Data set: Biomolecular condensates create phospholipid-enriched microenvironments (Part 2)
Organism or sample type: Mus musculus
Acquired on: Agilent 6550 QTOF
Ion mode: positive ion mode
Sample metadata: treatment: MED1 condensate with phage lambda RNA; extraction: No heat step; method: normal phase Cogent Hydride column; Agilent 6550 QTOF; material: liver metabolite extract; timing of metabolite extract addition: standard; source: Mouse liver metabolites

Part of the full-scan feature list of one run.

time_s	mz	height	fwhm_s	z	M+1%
243	132.1	1.4e5	308	-	-
244	293.1	2.3e7	424	1	18
244	317.1	7.2e4	35	-	-
245	160.1	3.4e5	301	-	-
245	346.0	8.4e4	33	-	-
245	153.1	6.7e4	17	-	-
246	251.0	5.9e4	23	-	-
266	283.2	4.4e4	19	-	-
268	300.2	6.3e4	21	-	-
270	189.1	2.0e5	151	-	-
281	227.2	3.7e4	45	-	-
282	638.1	3.8e4	55	-	-
287	901.2	4.5e4	47	-	-
289	332.1	3.7e4	107	-	-
292	241.2	4.0e4	53	-	-
292	269.2	3.6e4	46	-	-
293	930.2	6.3e4	50	-	-
298	331.1	2.9e5	281	-	-
315	288.1	6.9e5	15	1	10
315	1154.3	6.0e4	12	1	44
316	867.2	2.1e5	15	1	33
316	575.1	1.4e5	12	1	21
317	270.1	6.4e4	16	-	-
318	344.2	8.5e4	18	-	-
322	136.1	2.4e5	15	-	-
324	764.5	5.7e4	49	1	53
326	930.2	4.7e4	69	-	-
346	59.1	5.3e4	109	-	-
346	716.5	3.8e4	21	-	-
351	690.5	3.7e4	18	-	-
358	388.3	8.8e4	14	-	-
369	129.1	6.6e4	158	-	-
371	159.1	1.5e5	151	-	-
379	766.5	4.5e4	12	-	-
381	764.5	1.0e5	12	1	45
390	432.3	5.9e4	14	-	-
391	744.6	7.1e4	9	-	-
393	716.5	7.5e4	8	1	42
393	173.1	5.4e4	160	-	-
394	718.5	7.2e4	8	1	42
396	690.5	7.1e4	9	-	-
400	251.0	5.6e4	8	-	-
400	1210.3	5.6e4	9	-	-
401	126.0	9.0e5	12	1	4
401	668.1	2.4e5	11	1	21
401	1085.2	8.5e4	11	1	39
402	960.2	9.9e4	14	1	33
404	835.2	1.4e5	18	1	31
419	476.3	4.3e4	10	-	-
431	143.1	1.8e5	150	-	-
432	293.2	1.4e6	26	-	-
451	921.2	2.1e5	9	1	33
451	317.1	8.8e4	10	-	-
451	609.1	6.2e4	12	-	-
452	901.2	7.6e4	15	1	33
470	293.2	1.5e6	7	-	-
470	233.1	8.2e4	103	-	-
470	526.3	4.8e4	7	-	-
473	247.1	1.1e5	124	-	-
474	502.3	3.7e4	4	-	-
477	480.3	4.4e4	6	-	-
480	188.1	4.0e4	8	-	-
481	189.1	3.6e5	152	-	-
481	351.2	4.7e4	144	-	-
483	454.3	5.3e4	8	-	-
484	900.2	7.3e4	21	1	36
493	166.1	2.9e5	8	1	12
493	120.1	1.0e5	8	-	-
497	187.1	2.3e5	186	-	-
500	182.1	1.7e5	9	-	-
504	574.1	1.6e5	15	1	21
505	59.1	5.4e4	101	-	-
509	176.1	3.1e5	13	-	-
509	190.1	2.0e5	12	-	-
510	371.1	1.7e5	75	-	-
510	284.1	8.1e4	12	-	-
510	130.1	6.3e4	13	-	-
510	102.1	5.6e4	15	-	-
511	194.1	1.2e5	11	-	-
511	350.1	5.4e4	8	-	-
514	321.1	8.8e4	29	-	-
514	666.1	7.6e4	17	1	28
515	150.1	2.1e5	8	-	-
515	133.0	4.3e4	7	-	-
517	132.1	1.4e6	8	1	7
517	86.1	2.7e5	8	-	-
517	131.1	1.0e5	46	-	-
522	331.1	4.1e5	44	1	12
522	235.1	3.0e5	41	1	10
523	315.1	4.1e5	38	1	11
523	854.6	5.6e4	10	1	53
527	274.1	1.1e5	11	-	-
529	86.1	2.9e5	8	1	7
529	178.1	1.3e5	11	-	-
529	910.6	7.4e4	12	1	54
529	912.6	6.6e4	12	1	52
530	832.6	5.3e5	9	1	50
530	834.6	4.4e5	10	1	49
531	830.6	1.9e5	11	1	52
531	162.1	1.1e5	9	1	9
533	810.6	7.5e5	11	1	48
533	888.6	1.1e5	13	1	48
534	806.6	3.1e6	10	1	47
534	884.5	3.7e5	12	1	54
535	804.6	2.2e5	10	1	51
538	782.6	2.9e6	9	1	47
539	780.6	7.8e5	9	1	48
539	860.5	3.6e5	9	1	53
539	858.5	1.0e5	9	1	52
539	778.5	6.4e4	8	1	50
540	309.1	2.0e5	7	1	13
540	343.3	5.3e4	9	1	22
540	813.6	4.8e4	14	1	35
543	784.6	1.4e6	10	1	43
543	786.6	1.1e6	9	1	44
543	862.6	2.0e5	10	1	50
543	864.6	1.7e5	9	1	49
543	754.5	4.1e4	13	1	44
545	560.1	8.8e4	22	-	-
546	772.6	4.7e4	10	1	50
547	756.6	5.3e5	10	1	44
547	264.1	5.2e5	19	1	10
547	834.5	7.1e4	12	1	52
547	234.1	7.0e4	18	-	-
548	758.6	5.1e6	9	1	44
548	190.1	7.9e4	15	-	-
548	130.1	3.9e4	15	-	-
549	836.5	6.4e5	11	1	51
550	148.1	7.2e4	10	-	-
550	744.6	4.2e4	9	1	43
551	280.1	1.3e5	17	1	14
551	262.1	5.8e4	17	-	-
552	732.6	2.9e5	8	1	45
553	730.5	1.3e5	8	1	42
553	810.5	6.1e4	8	-	-
553	282.1	3.9e4	10	-	-
554	734.6	2.8e5	9	1	41
554	134.0	2.6e5	10	-	-
554	88.0	7.9e4	10	-	-
554	812.5	5.9e4	9	1	46
554	180.1	5.0e4	10	-	-
556	205.1	4.8e4	11	-	-
558	118.1	1.7e6	9	1	5
558	72.1	2.6e5	9	-	-
558	348.1	1.4e5	6	1	17
558	231.1	8.0e4	9	-	-
558	368.1	5.2e4	8	-	-
560	359.0	5.1e4	8	-	-
561	355.0	1.3e5	9	1	14
561	357.0	8.2e4	8	1	17
561	378.1	4.0e4	9	-	-
562	251.1	1.4e5	7	-	-
564	321.1	1.3e5	20	1	14
565	470.1	8.3e5	9	1	20
565	220.1	4.1e5	12	1	9
565	114.1	2.9e5	8	-	-
566	310.1	1.6e5	16	1	12
566	292.1	4.9e4	23	-	-
567	349.0	6.0e5	15	1	15
567	351.0	2.4e5	15	1	16
568	697.0	6.3e4	14	1	38
568	699.0	5.1e4	14	1	36
568	641.1	4.3e4	18	-	-
569	261.1	5.6e4	9	-	-
569	247.1	3.9e4	29	-	-
571	371.1	1.7e5	19	1	20
572	224.1	4.3e4	104	-	-
573	294.1	1.6e6	29	-	-
574	235.1	2.3e5	30	1	10
574	131.1	8.6e4	32	-	-
574	89.1	5.7e4	31	-	-
574	366.1	5.4e4	6	-	-
574	178.1	3.6e4	27	-	-
576	159.1	5.0e4	11	-	-
576	177.1	4.5e4	28	-	-
576	317.1	4.3e4	91	-	-
578	120.1	5.6e5	7	1	5
578	102.1	9.7e4	8	-	-
578	74.1	4.5e4	6	-	-
578	213.1	4.9e4	5	-	-
581	385.1	2.4e5	21	1	18
582	307.1	2.3e7	22	1	19
582	174.1	1.8e5	20	-	-
583	203.1	1.1e5	11	-	-
583	261.1	9.9e4	18	-	-
583	201.1	4.5e4	8	-	-
584	365.2	4.9e4	8	-	-
585	291.1	2.2e5	14	1	14
587	308.1	6.2e6	9	-	-
587	329.1	9.1e5	13	1	13
587	345.1	5.4e5	11	1	14
587	310.1	2.7e5	8	1	13
587	615.2	1.6e5	7	1	25
587	179.0	3.6e4	5	-	-
591	263.1	1.3e5	14	-	-
593	210.1	1.3e5	8	-	-
596	293.1	8.6e6	8	-	-
596	148.1	1.4e6	6	1	5
596	315.1	2.2e5	8	1	12
596	130.1	2.1e5	7	1	15
